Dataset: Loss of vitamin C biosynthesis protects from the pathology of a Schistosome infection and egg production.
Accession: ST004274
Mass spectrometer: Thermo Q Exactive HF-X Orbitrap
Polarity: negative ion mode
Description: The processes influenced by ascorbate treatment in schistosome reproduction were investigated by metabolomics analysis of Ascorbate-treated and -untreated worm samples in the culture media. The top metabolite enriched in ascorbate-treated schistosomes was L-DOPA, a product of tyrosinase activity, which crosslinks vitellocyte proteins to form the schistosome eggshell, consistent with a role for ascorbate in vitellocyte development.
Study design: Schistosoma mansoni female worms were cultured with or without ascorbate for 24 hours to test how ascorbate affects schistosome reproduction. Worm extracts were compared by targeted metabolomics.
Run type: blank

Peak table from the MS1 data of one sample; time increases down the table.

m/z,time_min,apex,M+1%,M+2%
381.009,6.61,1.1e5,-,-
214.974,6.61,6.2e4,-,-
142.020,6.63,9.3e5,18,-
240.970,6.63,6.2e5,7,65
202.026,6.63,4.7e5,20,-
223.020,6.63,3.5e5,-,-
234.976,6.63,2.7e5,-,-
236.992,6.63,2.7e5,16,49
137.967,6.63,2.0e5,-,-
138.988,6.63,1.9e5,-,-
220.996,6.63,1.3e5,-,-
236.971,6.63,1.0e5,-,-
374.992,6.63,9.1e4,-,-
192.881,6.63,8.8e4,-,-
276.936,6.63,8.7e4,-,-
360.932,6.63,8.5e4,-,-
359.015,6.63,7.9e4,-,-
89.009,6.63,7.0e4,-,-
123.904,6.63,6.3e4,-,-
97.029,6.63,6.1e4,-,-
314.980,6.63,5.8e4,-,-
285.026,6.63,5.6e4,-,-
283.175,6.65,1.3e5,-,-
305.023,6.65,1.2e5,-,-
256.996,6.65,9.4e4,-,-
365.032,6.65,8.0e4,-,-
156.954,6.65,6.8e4,-,-
231.979,6.65,5.9e4,-,-
92.975,6.65,5.6e4,-,-
270.252,6.65,5.1e4,-,-
139.004,6.65,4.9e4,-,-
255.227,6.67,2.1e5,-,-
283.255,6.67,1.9e5,-,-
192.959,6.67,8.4e4,-,-
127.001,6.67,8.4e4,-,-
278.987,6.67,8.0e4,-,-
317.928,6.67,7.5e4,-,-
102.028,6.67,5.2e4,-,-
119.037,6.69,3.3e5,-,-
315.931,6.69,1.7e5,-,-
313.934,6.69,1.4e5,-,-
283.354,6.69,1.3e5,-,-
256.094,6.69,7.2e4,-,-
270.216,6.69,6.7e4,-,-
396.983,6.69,6.7e4,-,-
217.062,6.69,6.7e4,-,-
119.038,6.69,6.5e4,-,-
114.031,6.69,6.5e4,-,-
139.015,6.69,6.3e4,-,-
238.990,6.69,5.8e4,-,-
299.259,6.69,5.6e4,-,-
262.976,6.69,5.6e4,-,-
157.037,6.71,5.0e5,-,-
262.070,6.71,4.1e5,9,-
255.311,6.71,1.7e5,-,-
163.040,6.71,1.0e5,-,-
283.178,6.71,9.8e4,-,-
382.029,6.71,8.0e4,-,-
123.009,6.71,6.2e4,-,-
179.035,6.71,5.6e4,-,-
360.047,6.71,5.4e4,-,-
338.056,6.71,5.2e4,-,-
101.061,6.73,1.5e6,-,-
202.049,6.73,1.9e5,-,-
300.026,6.73,1.2e5,-,-
284.052,6.73,8.8e4,-,-
132.982,6.73,8.1e4,-,-
315.254,6.73,8.1e4,-,-
218.023,6.73,7.7e4,-,-
241.181,6.73,6.7e4,-,-
173.000,6.73,4.8e4,-,-
141.049,6.75,2.4e5,-,-
137.036,6.75,1.5e5,-,-
278.044,6.75,1.3e5,-,-
263.013,6.75,9.1e4,-,-
352.938,6.75,5.9e4,-,-
426.961,6.75,5.6e4,-,-
156.030,6.75,5.0e4,-,-
141.013,6.76,1.6e5,-,-
238.025,6.76,1.4e5,-,-
155.038,6.76,1.3e5,-,-
242.115,6.76,5.6e4,-,-
157.028,6.76,5.4e4,-,-
111.045,6.76,4.9e4,-,-
215.067,6.78,4.4e5,12,-
147.946,6.78,1.8e5,-,-
141.014,6.78,1.3e5,-,-
101.062,6.78,1.0e5,-,-
278.929,6.78,9.5e4,-,-
302.948,6.78,8.3e4,-,-
233.979,6.78,7.7e4,-,-
201.113,6.78,7.5e4,-,-
360.990,6.78,6.8e4,-,-
157.027,6.78,6.4e4,-,-
345.016,6.78,5.7e4,-,-
189.040,6.78,5.6e4,-,-
336.888,6.78,5.2e4,-,-
146.966,6.80,2.5e5,-,-
328.984,6.80,9.9e4,-,-
136.863,6.80,7.6e4,-,-
174.962,6.80,6.1e4,-,-
165.021,6.82,1.4e5,-,-
310.902,6.82,6.9e4,-,-
155.006,6.82,5.7e4,-,-
168.050,6.82,5.2e4,-,-
235.954,6.84,4.6e5,-,-
145.062,6.84,9.6e4,-,-
143.991,6.84,8.8e4,-,-
232.925,6.86,6.9e5,-,-
232.979,6.86,6.2e5,-,-
313.931,6.86,1.3e5,-,-
272.883,6.86,1.3e5,-,-
246.110,6.86,1.0e5,-,-
119.947,6.86,9.6e4,-,-
244.068,6.86,9.2e4,-,-
255.223,6.86,7.7e4,-,-
287.912,6.86,7.6e4,-,-
234.922,6.86,6.5e4,-,-
268.902,6.86,6.4e4,-,-
112.015,6.86,6.0e4,-,-
364.889,6.86,4.9e4,-,-
237.092,6.88,1.7e6,-,-
154.947,6.88,1.3e6,-,-
173.957,6.88,4.3e5,-,-
254.961,6.88,2.2e5,-,-
246.981,6.88,1.7e5,-,-
233.924,6.88,1.5e5,-,-
79.957,6.88,1.4e5,-,-
216.099,6.88,1.1e5,-,-
292.892,6.88,1.0e5,-,-
227.165,6.88,8.4e4,-,-
286.974,6.88,7.1e4,-,-
96.977,6.88,7.0e4,-,-
194.940,6.88,5.8e4,-,-
441.224,6.88,5.2e4,-,-
330.956,6.88,5.0e4,-,-
141.030,6.88,4.8e4,-,-
217.048,6.90,1.4e6,9,32
116.928,6.90,3.5e5,-,-
174.955,6.90,2.7e5,-,-
270.935,6.90,1.3e5,-,-
132.954,6.90,1.2e5,-,-
141.014,6.90,1.2e5,-,-
149.945,6.90,8.2e4,-,-
248.058,6.90,6.5e4,-,-
187.134,6.90,5.9e4,-,-
183.103,6.90,5.5e4,-,-
225.169,6.90,5.2e4,-,-
241.093,6.90,5.0e4,-,-
194.906,6.92,7.8e5,-,-
286.912,6.92,3.9e5,-,-
195.855,6.92,2.1e5,-,-
197.852,6.92,2.1e5,-,-
288.909,6.92,2.1e5,-,-
205.083,6.92,1.9e5,-,-
195.906,6.92,1.4e5,-,-
155.947,6.92,1.1e5,-,-
154.998,6.92,9.3e4,-,-
199.849,6.92,8.9e4,-,-
245.043,6.92,7.1e4,-,-
154.087,6.92,6.6e4,-,-
224.093,6.92,6.1e4,-,-
237.951,6.92,5.9e4,-,-
242.078,6.92,5.5e4,-,-
241.145,6.92,5.0e4,-,-
262.955,6.94,2.1e5,-,-
172.106,6.94,1.2e5,-,-
236.919,6.94,7.8e4,-,-
97.029,6.94,6.1e4,-,-
292.946,6.94,6.0e4,-,-
131.046,6.94,5.3e4,-,-
330.902,6.94,4.8e4,-,-
166.054,6.96,8.5e5,-,-
175.072,6.96,2.4e5,-,-
220.945,6.96,1.4e5,-,-
344.958,6.96,1.3e5,-,-
283.274,6.96,9.7e4,-,-
204.971,6.96,9.5e4,-,-
176.829,6.96,5.1e4,-,-
141.020,6.98,1.2e5,-,-
180.088,6.98,7.7e4,-,-
228.099,6.98,7.1e4,-,-
173.093,6.98,6.8e4,-,-
170.829,6.98,6.2e4,-,-
154.015,6.98,6.1e4,-,-
174.829,7.00,1.7e6,-,-
174.827,7.00,7.9e5,-,-
171.834,7.00,4.1e5,-,-
114.936,7.00,2.5e5,-,-
154.966,7.00,1.6e5,-,-
225.394,7.00,1.0e5,-,-
170.792,7.00,9.4e4,-,-
112.004,7.00,9.2e4,-,-
279.099,7.00,8.1e4,-,-
124.007,7.00,5.8e4,-,-
126.905,7.00,5.3e4,-,-
242.052,7.02,1.0e6,-,-
128.036,7.02,8.7e5,-,-
87.010,7.02,7.6e4,-,-
171.078,7.02,7.0e4,-,-
